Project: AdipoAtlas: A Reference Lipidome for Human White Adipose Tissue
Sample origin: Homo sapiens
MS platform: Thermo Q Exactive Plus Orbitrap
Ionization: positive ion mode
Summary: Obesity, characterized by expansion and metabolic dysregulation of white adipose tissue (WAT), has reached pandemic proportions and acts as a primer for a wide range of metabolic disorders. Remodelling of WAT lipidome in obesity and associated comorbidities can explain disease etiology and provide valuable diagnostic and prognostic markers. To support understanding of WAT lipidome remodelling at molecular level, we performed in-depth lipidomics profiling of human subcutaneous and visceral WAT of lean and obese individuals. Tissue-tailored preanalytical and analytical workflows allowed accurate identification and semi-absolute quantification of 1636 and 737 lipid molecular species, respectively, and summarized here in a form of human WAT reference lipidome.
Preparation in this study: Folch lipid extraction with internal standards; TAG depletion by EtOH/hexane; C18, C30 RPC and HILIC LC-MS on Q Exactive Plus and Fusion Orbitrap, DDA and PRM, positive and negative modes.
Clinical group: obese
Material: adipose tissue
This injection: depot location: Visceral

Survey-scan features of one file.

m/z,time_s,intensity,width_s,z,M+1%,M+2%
158.027,896,1.3e7,18,-,-,-
144.982,897,1.0e7,4,-,-,-
484.472,899,6.1e7,10,1,32,5
989.919,899,7.2e6,8,1,66,22
506.455,902,3.5e7,14,1,33,-
429.373,907,1.1e7,13,1,32,-
385.346,908,8.2e7,12,1,30,4
144.982,913,1.0e7,6,-,-,-
730.538,914,9.4e6,19,1,45,-
158.027,919,1.3e7,8,-,-,-
806.569,925,1.1e7,17,1,49,13
144.982,926,9.7e6,31,-,-,-
689.559,927,1.4e7,14,-,-,-
158.027,928,1.4e7,3,1,7,-
780.553,937,1.7e7,13,1,50,-
214.090,939,2.1e8,164,-,-,-
158.027,942,1.3e7,4,1,6,-
782.569,943,1.3e7,34,-,-,-
783.572,949,6.8e6,22,-,-,-
144.982,951,9.5e6,9,-,-,-
430.381,952,3.1e7,10,-,-,-
756.553,952,2.0e7,22,1,46,12
554.478,952,1.4e7,9,1,34,6
559.433,952,7.9e6,11,1,34,7
431.389,953,3.7e7,8,1,32,5
165.091,953,7.7e6,7,1,11,-
429.373,954,1.6e7,11,-,-,-
158.027,958,1.6e7,17,-,-,-
216.085,958,1.0e7,238,-,-,-
144.982,960,9.1e6,5,-,-,-
510.488,963,7.8e6,11,1,35,7
570.547,963,1.8e7,7,1,38,7
158.027,963,1.4e7,3,-,-,-
759.587,963,6.8e6,8,1,40,10
744.553,964,1.4e7,9,1,46,11
369.351,969,1.7e7,13,1,29,-
198.185,969,1.3e7,6,-,-,-
518.493,969,7.6e6,11,1,32,-
558.485,969,6.7e6,10,-,-,-
806.569,970,7.3e7,12,1,50,12
184.073,970,2.3e7,6,1,7,2
536.504,970,1.6e7,11,1,38,7
832.584,970,7.6e6,14,-,-,-
703.575,971,5.9e8,11,1,44,10
725.556,971,9.0e7,11,1,45,10
1407.145,971,8.1e6,9,-,-,-
764.558,973,1.0e7,12,1,44,-
198.185,974,1.2e7,4,-,-,-
1406.142,974,9.4e6,9,-,-,-
158.027,975,1.3e7,9,-,-,-
144.982,975,7.1e6,7,-,-,-
198.185,977,1.2e7,3,-,-,-
216.085,978,9.0e6,13,-,-,-
144.982,978,8.9e6,3,-,-,-
158.027,979,1.3e7,12,-,-,-
738.646,980,4.5e7,14,1,44,-
144.982,980,8.5e6,4,-,-,-
760.628,980,7.2e6,11,1,43,11
198.185,981,1.2e7,7,-,-,-
100.076,981,7.5e6,24,1,10,-
706.538,982,5.5e7,11,1,41,9
754.535,985,9.0e6,14,1,45,11
198.185,986,1.1e7,2,-,-,-
184.073,986,8.2e6,6,-,-,-
732.553,987,2.1e8,12,1,44,11
729.590,988,2.0e7,13,1,46,-
158.027,990,1.3e7,4,-,-,-
785.578,992,8.1e6,9,-,-,-
782.569,993,3.5e8,12,1,48,13
808.584,993,7.9e7,14,1,50,13
804.550,993,1.4e7,12,1,48,7
216.085,995,9.6e6,24,-,-,-
214.090,995,2.3e8,55,-,-,-
198.185,996,1.2e7,8,-,-,-
158.027,998,1.3e7,7,1,7,-
556.530,1002,2.1e7,9,1,37,9
184.073,1004,8.9e6,18,-,-,-
198.185,1007,1.2e7,3,-,-,-
758.569,1007,9.0e8,14,1,47,12
784.584,1007,1.6e8,13,1,49,13
705.590,1007,2.9e7,10,1,41,10
158.027,1009,1.2e7,2,-,-,-
780.551,1012,2.7e7,20,1,46,-
198.185,1014,1.2e7,8,-,-,-
144.982,1014,6.5e6,6,-,-,-
198.185,1016,1.3e7,5,-,-,-
158.027,1019,1.5e7,11,-,-,-
100.076,1022,7.1e6,14,-,-,-
198.185,1023,1.2e7,9,-,-,-
717.590,1023,8.6e6,10,1,50,13
775.594,1023,1.7e7,18,1,46,10
556.493,1023,1.4e7,12,1,36,7
521.456,1023,7.8e6,14,1,39,8
753.613,1026,3.3e8,12,1,44,11
663.453,1026,4.2e7,10,1,47,12
752.607,1026,2.1e7,12,-,-,-
716.558,1026,1.6e7,17,1,46,-
720.553,1026,1.4e7,14,1,44,10
680.480,1026,8.8e6,9,1,50,10
100.076,1026,7.2e6,4,-,-,-
766.574,1030,9.7e7,15,1,49,12
792.589,1030,2.4e7,16,-,-,-
746.569,1030,1.6e7,17,1,43,11
788.556,1033,6.6e6,14,1,49,14
793.593,1033,1.1e7,15,-,-,-
100.076,1035,6.6e6,11,-,-,-
144.982,1036,6.7e6,8,-,-,-
198.185,1036,1.2e7,8,-,-,-
582.509,1038,1.3e7,19,1,38,8
144.982,1038,6.6e6,3,-,-,-
158.027,1040,1.5e7,7,1,7,5
216.085,1040,9.8e6,56,-,-,-
724.527,1042,4.2e7,10,1,43,10
795.609,1042,1.5e7,13,-,-,-
750.543,1043,1.5e7,11,1,48,-
794.605,1044,2.8e7,13,-,-,-
608.525,1044,1.4e7,11,1,39,8
742.574,1046,1.7e8,12,1,46,11
768.590,1046,6.1e7,13,1,49,13
764.556,1046,1.3e7,15,1,44,-
198.185,1046,1.3e7,20,-,-,-
100.076,1046,7.4e6,17,-,-,-
538.519,1049,1.7e7,10,1,38,7
520.509,1050,8.2e6,9,1,40,7
560.501,1050,7.2e6,9,1,37,7
144.982,1051,6.8e6,8,-,-,-
810.600,1052,1.3e7,18,1,46,13
772.584,1052,1.3e7,16,1,46,-
158.027,1053,1.4e7,15,1,7,-
834.600,1058,2.3e7,9,1,49,12
700.527,1058,1.7e7,9,1,47,10
198.185,1058,1.2e7,4,-,-,-
590.512,1058,7.1e6,7,1,36,8
770.606,1060,3.0e7,9,1,48,-
568.530,1060,1.4e7,9,-,-,-
550.519,1060,1.2e7,8,1,41,9
744.590,1061,4.7e7,10,1,47,12
634.540,1061,7.8e6,17,1,50,10
158.027,1062,1.4e7,8,1,7,-
198.185,1064,1.1e7,4,-,-,-
731.606,1066,7.0e7,11,1,47,11
184.073,1066,1.2e7,14,1,6,-
760.585,1067,8.1e8,15,1,47,12
734.569,1067,2.6e8,12,1,44,11
782.566,1067,1.5e7,23,1,48,-
216.085,1068,7.9e6,3,-,-,-
158.027,1070,1.2e7,7,-,-,-
757.621,1076,1.1e7,13,1,51,14
198.185,1077,1.1e7,4,-,-,-
810.600,1078,1.9e8,12,1,51,13
832.582,1080,7.5e6,10,1,51,-
836.616,1081,9.2e6,12,1,52,15
718.538,1081,8.3e6,10,1,43,8
198.185,1082,1.2e7,5,-,-,-
100.076,1082,7.0e6,6,-,-,-
768.553,1087,1.7e7,9,1,49,12
158.027,1090,1.6e7,12,1,7,-
786.600,1091,4.8e8,15,1,49,13
158.027,1093,1.5e7,10,-,-,-
808.582,1096,3.2e7,17,1,45,-
100.076,1096,7.0e6,9,-,-,-
198.185,1100,1.2e7,8,-,-,-
744.553,1101,7.1e6,10,1,45,12
523.472,1102,1.7e7,9,1,36,7
563.464,1102,8.8e6,9,1,32,6
549.488,1104,4.8e7,9,-,-,-
558.509,1104,1.8e7,9,1,34,7
590.483,1104,1.3e7,12,1,21,4
584.525,1106,9.4e7,10,1,38,8
589.480,1106,3.3e7,12,-,-,-
550.491,1106,1.8e7,9,-,-,-
311.258,1106,8.4e6,10,-,-,-
313.273,1106,8.2e6,11,-,-,-
158.027,1107,1.5e7,9,-,-,-
158.027,1109,1.3e7,4,-,-,-
744.590,1111,7.4e7,16,1,46,10
719.578,1111,1.5e7,18,1,24,5
766.572,1111,8.5e6,11,1,47,9
812.616,1112,3.8e7,15,1,53,15
718.574,1112,3.3e7,15,-,-,-
158.027,1113,1.5e7,6,1,7,-
198.185,1115,1.3e7,15,-,-,-
774.600,1115,1.2e7,16,1,45,14
794.605,1115,1.4e7,16,1,52,-
144.982,1118,6.5e6,3,-,-,-
615.496,1119,4.5e7,16,-,-,-
575.503,1119,3.3e7,10,-,-,-
702.543,1119,1.2e7,10,1,48,10
610.541,1120,1.3e8,10,1,40,9
636.556,1120,9.4e7,9,1,42,10
641.511,1120,3.3e7,12,-,-,-
616.499,1120,1.8e7,17,1,20,3
601.519,1120,1.6e7,9,1,38,8
576.507,1120,1.4e7,10,-,-,-
337.274,1120,7.1e6,9,1,20,3
158.027,1122,1.5e7,8,-,-,-
752.559,1123,2.9e7,10,1,49,13
642.515,1123,1.4e7,13,1,21,-
746.606,1124,3.7e7,15,1,45,12
772.622,1124,1.3e7,12,1,49,13
144.982,1125,6.7e6,9,-,-,-
720.590,1127,1.8e7,17,1,44,10
158.027,1127,1.5e7,3,-,-,-
198.185,1128,1.3e7,17,-,-,-
770.605,1131,2.7e7,18,1,46,-
796.621,1131,9.4e6,16,1,50,11
198.185,1136,1.2e7,4,-,-,-
728.558,1136,9.3e6,12,1,44,11
144.982,1137,6.8e6,10,-,-,-
214.090,1138,2.3e8,174,-,-,-
158.027,1138,1.6e7,8,-,-,-
198.185,1140,1.3e7,7,-,-,-
833.650,1140,1.1e7,10,1,53,15
100.076,1140,7.0e6,23,-,-,-
811.668,1141,4.4e7,13,1,50,15
814.631,1146,7.7e6,28,-,-,-
781.619,1147,7.5e6,13,1,49,14
759.637,1148,5.6e7,12,1,43,11
158.027,1149,1.3e7,2,-,-,-
788.616,1152,2.2e8,14,1,49,13
762.600,1152,3.4e7,15,1,47,12
785.653,1152,2.8e7,15,1,51,-
810.598,1152,1.7e7,20,1,50,12
198.185,1154,1.3e7,7,-,-,-
158.027,1155,1.6e7,11,-,-,-
746.569,1156,8.3e6,10,1,40,10
158.027,1162,1.6e7,6,-,-,-
144.982,1166,7.0e6,8,-,-,-
158.027,1168,1.5e7,5,-,-,-
198.185,1169,1.3e7,17,-,-,-
100.076,1175,6.8e6,21,-,-,-
577.519,1175,1.3e8,8,1,40,8
617.511,1175,6.0e7,15,1,41,-
603.534,1175,5.3e7,8,1,43,12
643.527,1175,3.9e7,15,1,45,-
606.544,1175,3.0e7,7,1,39,8
339.289,1175,3.0e7,10,-,-,-
551.503,1175,2.3e7,8,1,37,-
646.537,1175,2.3e7,13,1,42,8
640.578,1175,1.9e7,9,-,-,-
595.529,1175,9.8e6,10,-,-,-
342.299,1175,8.2e6,9,-,-,-
612.556,1177,2.5e8,10,1,40,9
638.572,1177,1.6e8,9,1,42,-
641.582,1177,9.2e7,8,1,38,8
586.540,1177,2.2e7,11,-,-,-
198.185,1177,1.4e7,6,-,-,-
662.571,1177,8.5e6,9,1,47,11
100.076,1177,8.3e6,48,1,10,-
340.292,1177,6.8e6,11,-,-,-
158.027,1178,1.7e7,13,-,-,-
313.273,1178,2.3e7,10,1,21,-
587.544,1179,8.3e6,11,-,-,-
198.185,1182,1.3e7,2,-,-,-
578.587,1183,1.7e7,9,1,43,9
144.982,1188,7.1e6,11,-,-,-
773.652,1188,9.3e6,16,-,-,-
158.027,1189,1.7e7,10,-,-,-
198.185,1190,1.3e7,7,-,-,-
799.668,1192,1.4e7,16,1,50,-
144.982,1192,7.3e6,11,-,-,-
198.185,1193,1.4e7,67,1,15,-
668.595,1194,1.8e7,7,1,41,12
772.621,1194,9.6e6,17,1,50,-
646.613,1195,1.6e7,8,1,45,11
158.027,1199,1.7e7,21,1,6,-
813.684,1203,1.6e8,13,1,52,14
835.666,1203,3.1e7,17,1,50,14
214.090,1205,2.5e8,58,-,-,-
787.668,1218,9.6e7,12,1,50,13
809.650,1218,1.9e7,16,1,50,13
158.027,1225,1.7e7,9,-,-,-
158.027,1234,1.5e7,3,-,-,-
100.076,1235,7.7e6,146,-,-,-
632.634,1237,8.9e6,8,1,49,10
144.982,1243,7.3e6,25,-,-,-
645.543,1244,1.5e7,9,1,42,9
640.587,1244,1.2e7,9,1,40,10
158.027,1245,1.6e7,4,-,-,-
606.618,1247,1.1e7,10,1,44,-
158.027,1247,1.5e7,2,-,-,-
144.982,1247,6.5e6,3,-,-,-
214.090,1248,2.5e8,16,-,-,-
144.982,1250,6.7e6,2,1,6,51
214.090,1250,2.5e8,12,-,-,-
144.982,1251,6.6e6,4,1,6,52
648.629,1254,9.7e6,10,1,48,11
801.684,1257,2.0e7,15,1,51,14
670.611,1257,1.1e7,12,1,46,-
144.982,1257,6.9e6,7,-,-,-
198.185,1263,1.5e7,22,-,-,-
158.027,1269,1.8e7,4,-,-,-
648.629,1269,6.7e6,11,1,42,-
214.090,1269,2.5e8,9,-,-,-
214.090,1272,2.5e8,5,-,-,-
158.027,1273,1.7e7,5,-,-,-
214.090,1279,2.4e8,4,-,-,-
158.027,1282,1.7e7,8,-,-,-
815.700,1286,4.8e7,15,1,52,14
837.681,1286,1.6e7,12,1,52,12
198.185,1291,1.4e7,24,-,-,-
214.090,1296,2.5e8,17,-,-,-
158.027,1296,1.7e7,11,-,-,-
214.090,1306,2.7e8,14,-,-,-
158.027,1306,1.8e7,3,-,-,-
158.027,1309,1.7e7,3,-,-,-
158.027,1312,1.8e7,4,-,-,-
158.027,1319,1.8e7,6,1,7,5
214.090,1320,2.7e8,13,-,-,-
672.626,1322,6.5e6,10,1,47,-
198.185,1326,1.5e7,41,-,-,-
214.090,1328,2.5e8,3,-,-,-
214.090,1330,2.6e8,4,-,-,-
214.090,1338,2.6e8,9,-,-,-
158.027,1338,1.8e7,5,-,-,-
686.642,1344,8.4e6,8,1,49,10
664.660,1344,7.7e6,7,1,44,12
158.027,1346,1.9e7,11,-,-,-
198.185,1348,1.5e7,5,-,-,-
214.090,1354,2.7e8,9,-,-,-
158.027,1354,1.9e7,4,-,-,-
198.185,1364,1.4e7,25,-,-,-
214.090,1366,2.8e8,3,-,-,-
214.090,1370,2.8e8,6,-,-,-
198.185,1378,1.4e7,34,-,-,-
158.027,1382,2.0e7,11,-,-,-
214.090,1382,2.8e8,19,-,-,-
766.691,1383,1.7e7,9,1,53,-
100.076,1385,6.9e6,23,-,-,-
740.676,1385,6.5e6,8,1,51,14
823.678,1387,8.7e6,9,-,-,-
818.723,1387,3.0e7,9,1,55,16
792.707,1387,2.3e7,12,-,-,-
793.710,1389,1.3e7,12,1,29,-
797.662,1389,6.9e6,15,-,-,-
214.090,1392,2.7e8,3,-,-,-
844.738,1394,1.6e7,15,1,59,18
214.090,1395,2.7e8,3,-,-,-
896.770,1399,1.0e7,9,1,66,20
870.754,1400,1.3e7,17,1,60,20
214.090,1400,2.8e8,6,-,-,-
158.027,1406,2.1e7,2,-,-,-
214.090,1408,2.8e8,25,-,-,-
158.027,1408,1.9e7,3,-,-,-
198.185,1411,1.3e7,4,-,-,-
820.738,1417,9.0e7,9,1,57,16
794.723,1417,6.1e7,7,1,54,15
846.754,1417,9.2e7,9,1,59,18
768.707,1417,1.0e7,7,1,51,13
851.709,1417,7.7e6,9,1,53,17
898.785,1424,4.5e7,9,1,64,20
872.770,1425,8.4e7,13,1,60,19
877.725,1425,1.0e7,9,1,54,18
198.185,1425,1.2e7,4,-,-,-
158.027,1429,1.8e7,3,1,8,-
158.027,1431,2.0e7,2,-,-,-
834.754,1432,7.1e6,10,1,55,17
158.027,1433,2.0e7,5,-,-,-
214.090,1434,2.8e8,5,-,-,-
860.770,1435,7.0e6,10,1,55,17
214.090,1437,2.8e8,5,-,-,-
198.185,1439,1.2e7,18,-,-,-
924.801,1439,7.8e6,9,1,69,24
158.027,1441,1.9e7,6,-,-,-
214.090,1441,2.7e8,21,-,-,-
848.770,1447,1.6e8,10,1,58,18
853.725,1447,6.9e6,11,-,-,-
900.801,1449,9.5e7,10,1,65,19
822.754,1449,8.1e7,9,1,57,17
198.185,1451,1.1e7,6,-,-,-
874.785,1451,2.3e8,10,1,60,19
198.185,1453,1.1e7,4,-,-,-
158.027,1453,1.8e7,9,-,-,-
796.738,1454,1.3e7,9,1,52,15
879.740,1454,1.1e7,13,1,61,-
198.185,1458,1.1e7,4,-,-,-
158.027,1462,1.9e7,7,-,-,-
862.785,1463,1.5e7,8,-,-,-
888.801,1463,6.7e6,11,1,55,18
863.789,1465,9.0e6,8,-,-,-
158.027,1466,2.1e7,13,1,7,4
198.185,1467,1.2e7,24,-,-,-
836.770,1467,9.1e6,9,1,53,17
214.090,1469,2.8e8,24,-,-,-
907.772,1476,7.8e6,11,1,66,24
158.027,1478,1.8e7,4,-,-,-
876.801,1482,2.9e8,9,1,60,19
902.816,1482,1.3e8,10,1,64,20
881.756,1482,1.2e7,12,1,66,21
158.027,1484,1.9e7,3,-,-,-
850.785,1487,9.5e7,11,1,60,18
158.027,1488,2.0e7,4,-,-,-
825.773,1492,6.7e6,10,1,30,36
158.027,1493,1.9e7,4,-,-,-
824.770,1494,1.2e7,10,-,-,-
214.090,1498,2.7e8,7,-,-,-
198.185,1504,1.3e7,22,-,-,-
214.090,1505,2.9e8,4,-,-,-
158.027,1505,2.1e7,5,1,7,-
100.076,1508,6.9e6,26,-,-,-
